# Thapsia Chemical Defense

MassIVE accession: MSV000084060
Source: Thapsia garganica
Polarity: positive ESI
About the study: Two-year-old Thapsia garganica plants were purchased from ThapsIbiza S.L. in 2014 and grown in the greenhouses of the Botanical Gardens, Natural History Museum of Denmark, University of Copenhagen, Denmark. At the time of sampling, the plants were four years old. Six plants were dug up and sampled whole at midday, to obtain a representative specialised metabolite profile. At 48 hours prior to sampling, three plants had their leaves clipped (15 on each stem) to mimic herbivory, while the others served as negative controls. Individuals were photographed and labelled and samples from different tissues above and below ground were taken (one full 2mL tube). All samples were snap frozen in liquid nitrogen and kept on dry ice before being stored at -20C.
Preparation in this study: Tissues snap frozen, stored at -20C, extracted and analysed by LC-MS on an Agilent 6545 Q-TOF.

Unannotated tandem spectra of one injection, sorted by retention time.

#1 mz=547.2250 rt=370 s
(207.032, 7) (223.063, 100) (223.118, 4) (224.067, 5) (233.139, 35) (267.034, 8) (281.053, 7) (297.084, 14) (307.158, 91) (323.098, 4) (355.071, 37) (371.102, 74) (381.178, 62) (382.181, 5) (439.162, 6) (455.196, 12) (513.183, 3) (529.214, 3)

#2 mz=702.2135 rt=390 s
(73.046, 6) (149.045, 6) (207.034, 4) (221.081, 4) (223.064, 36) (266.997, 5) (281.052, 24) (297.083, 24) (341.018, 23) (355.070, 91) (355.167, 4) (371.102, 100) (372.104, 4) (415.040, 4) (429.090, 76) (430.090, 7) (445.120, 47) (519.140, 4)

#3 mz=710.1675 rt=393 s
(60.044, 27) (60.079, 3) (93.068, 4) (186.235, 2) (278.082, 7) (375.872, 6) (429.236, 6) (708.637, 10) (710.171, 100)

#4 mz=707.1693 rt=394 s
(102.091, 3) (432.091, 3) (449.122, 1) (450.120, 1) (524.131, 1) (549.370, 1) (594.458, 2) (595.467, 2) (670.735, 1) (702.558, 1) (703.504, 1) (703.578, 1) (703.669, 1) (707.170, 100)

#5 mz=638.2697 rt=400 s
(73.046, 100) (179.001, 26) (193.016, 85) (194.017, 7) (207.032, 51) (223.063, 55) (235.063, 7) (251.091, 7) (252.983, 10) (253.019, 39) (266.999, 46) (267.035, 25) (267.064, 8) (281.051, 53) (307.157, 42) (341.014, 10) (355.070, 41) (383.103, 13)

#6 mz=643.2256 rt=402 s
(62.949, 3) (99.080, 12) (191.880, 1) (215.233, 3) (313.199, 4) (314.277, 2) (387.211, 16) (387.254, 1) (586.012, 2) (616.008, 3) (625.408, 8) (625.452, 4) (643.224, 100)

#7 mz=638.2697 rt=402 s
(73.047, 100) (101.078, 14) (115.092, 9) (157.143, 11) (193.016, 80) (207.029, 20) (223.064, 58) (250.970, 10) (252.980, 11) (267.001, 69) (267.035, 54) (267.999, 18) (281.052, 59) (282.050, 16) (282.163, 11) (307.157, 61) (341.016, 25) (355.072, 26)

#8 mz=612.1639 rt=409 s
(60.040, 6) (223.064, 26) (226.794, 3) (281.051, 50) (289.174, 6) (297.082, 63) (297.280, 2) (297.346, 2) (298.078, 5) (299.064, 10) (355.070, 100) (355.167, 2) (371.101, 44) (373.077, 22) (595.071, 4) (595.137, 23) (596.135, 2) (612.163, 43)

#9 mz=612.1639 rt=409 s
(179.177, 4) (207.032, 9) (221.083, 7) (222.084, 7) (223.063, 59) (224.063, 8) (237.079, 3) (266.998, 13) (281.051, 100) (281.138, 3) (282.049, 3) (297.081, 36) (355.070, 78) (355.135, 3) (356.069, 6) (371.100, 38) (372.102, 3) (475.004, 7)

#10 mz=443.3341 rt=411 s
(70.060, 11) (399.271, 33) (440.658, 6) (443.338, 100)

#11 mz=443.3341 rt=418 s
(380.916, 13) (443.335, 100)

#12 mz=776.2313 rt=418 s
(142.096, 7) (221.082, 6) (223.063, 33) (266.999, 12) (281.052, 23) (297.082, 29) (341.019, 6) (355.072, 99) (371.102, 100) (372.105, 6) (389.111, 6) (415.037, 6) (429.091, 37) (445.119, 54) (503.107, 42) (519.138, 14) (741.185, 10) (742.187, 6)

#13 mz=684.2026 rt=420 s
(73.046, 9) (147.066, 13) (207.032, 31) (221.085, 33) (250.967, 4) (281.050, 11) (295.102, 17) (341.018, 29) (342.014, 5) (355.069, 56) (356.069, 4) (400.986, 4) (429.090, 100) (430.087, 3) (445.116, 3) (489.058, 4) (651.143, 4) (684.202, 45)

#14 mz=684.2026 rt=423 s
(45.015, 7) (73.047, 100) (147.065, 55) (149.046, 6) (205.053, 5) (207.032, 49) (209.012, 6) (221.083, 33) (223.063, 9) (248.987, 5) (266.999, 32) (281.048, 21) (341.019, 98) (341.213, 6) (342.019, 10) (355.070, 17) (356.070, 6) (400.984, 16)

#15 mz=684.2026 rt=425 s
(60.044, 7) (73.046, 12) (147.065, 3) (221.084, 19) (281.051, 14) (295.102, 7) (341.018, 51) (355.069, 38) (356.074, 3) (400.985, 5) (429.089, 100) (429.192, 2) (445.117, 10) (475.001, 6) (490.051, 4) (509.929, 3) (651.156, 9) (684.202, 57)

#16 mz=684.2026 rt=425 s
(43.017, 4) (45.015, 5) (73.047, 91) (147.065, 30) (207.030, 5) (221.084, 35) (223.063, 5) (267.000, 18) (267.996, 4) (281.049, 10) (324.990, 5) (326.964, 14) (339.037, 8) (341.019, 100) (342.016, 5) (355.069, 17) (400.986, 10) (429.088, 6)

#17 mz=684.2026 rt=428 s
(45.014, 8) (73.046, 5) (147.066, 8) (149.043, 8) (209.014, 3) (221.085, 24) (266.992, 4) (281.051, 11) (295.101, 5) (341.016, 14) (342.333, 2) (355.069, 49) (356.068, 3) (429.088, 100) (429.183, 4) (430.092, 12) (489.054, 3) (684.204, 43)

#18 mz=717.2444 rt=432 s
(40.909, 4) (189.087, 12) (189.140, 1) (278.191, 1) (295.841, 4) (394.268, 6) (517.362, 8) (535.397, 7) (535.518, 1) (629.182, 3) (717.244, 100)

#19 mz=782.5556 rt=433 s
(59.059, 3) (60.044, 46) (101.070, 3) (102.091, 100) (102.131, 6) (681.469, 4) (782.556, 68)

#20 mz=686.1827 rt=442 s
(73.047, 17) (147.063, 20) (207.030, 10) (222.084, 9) (223.063, 46) (224.063, 10) (266.999, 100) (267.155, 7) (268.129, 8) (281.051, 91) (283.044, 11) (283.269, 6) (297.078, 29) (341.018, 48) (343.187, 5) (355.073, 21) (355.351, 8) (642.189, 13)

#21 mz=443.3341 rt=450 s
(443.332, 100) (443.408, 3) (443.437, 2) (443.738, 6) (443.797, 3) (443.830, 1)

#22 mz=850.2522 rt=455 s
(187.225, 10) (221.081, 7) (223.062, 22) (281.052, 25) (297.083, 17) (355.070, 66) (356.072, 16) (356.211, 7) (358.413, 7) (371.100, 100) (371.398, 6) (429.088, 34) (445.120, 50) (503.107, 15) (519.134, 7) (578.124, 8) (828.097, 7) (850.250, 16)

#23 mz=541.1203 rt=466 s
(89.059, 100) (97.112, 5) (241.268, 23) (541.122, 64)

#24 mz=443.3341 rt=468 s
(207.113, 4) (261.130, 59) (261.171, 6) (261.195, 3) (440.680, 5) (443.338, 100)

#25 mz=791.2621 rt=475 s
(129.065, 1) (433.089, 3) (433.287, 3) (444.008, 1) (525.782, 1) (625.442, 1) (745.492, 2) (786.433, 1) (786.742, 1) (787.150, 1) (787.713, 1) (791.263, 100)

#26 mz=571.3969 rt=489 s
(45.032, 56) (50.939, 24) (69.999, 4) (133.033, 61) (288.125, 18) (300.698, 12) (301.197, 63) (491.312, 21) (571.398, 100)

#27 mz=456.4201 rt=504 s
(81.071, 3) (456.422, 100)

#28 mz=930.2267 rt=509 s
(388.184, 1) (505.110, 2) (532.860, 1) (785.522, 3) (845.581, 1) (866.635, 1) (923.265, 1) (928.064, 2) (930.226, 100)

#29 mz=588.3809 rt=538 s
(60.044, 74) (60.085, 2) (102.091, 100) (102.140, 3) (158.061, 4) (263.050, 7) (588.379, 14)

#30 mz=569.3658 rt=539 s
(449.321, 5) (477.354, 13) (478.361, 11) (478.406, 2) (505.352, 14) (506.356, 10) (523.362, 100) (523.468, 3) (523.970, 3) (524.360, 4) (569.368, 12)

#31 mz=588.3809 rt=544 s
(59.062, 3) (60.044, 18) (102.091, 100) (102.129, 6) (426.177, 2) (588.382, 18)

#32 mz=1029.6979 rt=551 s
(60.044, 4) (236.053, 1) (503.299, 1) (549.397, 1) (717.910, 1) (751.474, 17) (752.076, 1) (764.980, 1) (779.509, 4) (852.903, 2) (917.299, 1) (944.205, 1) (1022.812, 1) (1023.033, 1) (1023.997, 1) (1024.061, 1) (1029.700, 100)

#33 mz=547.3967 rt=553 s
(57.067, 17) (67.053, 51) (83.084, 20) (95.009, 21) (135.115, 35) (235.127, 74) (235.172, 2) (269.180, 14) (313.273, 100) (335.254, 24) (337.987, 3) (427.062, 2)

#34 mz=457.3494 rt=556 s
(353.228, 8) (457.349, 100)

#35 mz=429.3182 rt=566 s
(259.735, 6) (429.318, 100)

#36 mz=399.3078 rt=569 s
(60.045, 100) (171.928, 9) (217.103, 47) (262.846, 14)

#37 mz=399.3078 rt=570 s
(80.511, 34) (269.619, 100) (269.709, 7) (328.658, 97) (399.305, 54)

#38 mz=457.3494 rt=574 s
(353.802, 1) (457.351, 100)

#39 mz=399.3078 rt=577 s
(138.008, 11) (155.903, 68) (323.330, 50) (399.306, 100)

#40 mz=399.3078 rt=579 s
(354.966, 1) (397.142, 1) (399.308, 100)

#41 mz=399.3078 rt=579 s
(41.037, 100) (41.061, 6) (56.056, 14) (399.313, 74)

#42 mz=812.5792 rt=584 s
(60.044, 39) (102.091, 100) (102.141, 3) (812.582, 25)

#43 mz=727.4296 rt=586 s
(67.054, 6) (95.084, 19) (120.968, 9) (134.982, 13) (156.963, 22) (263.235, 15) (299.196, 69) (311.258, 7) (323.193, 38) (333.239, 7) (387.172, 8) (449.205, 60) (451.225, 16) (473.206, 27) (659.403, 19) (681.425, 6) (710.432, 7) (727.427, 100)

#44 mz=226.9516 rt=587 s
(46.986, 100) (65.150, 35) (65.167, 5) (65.723, 69) (188.755, 17)
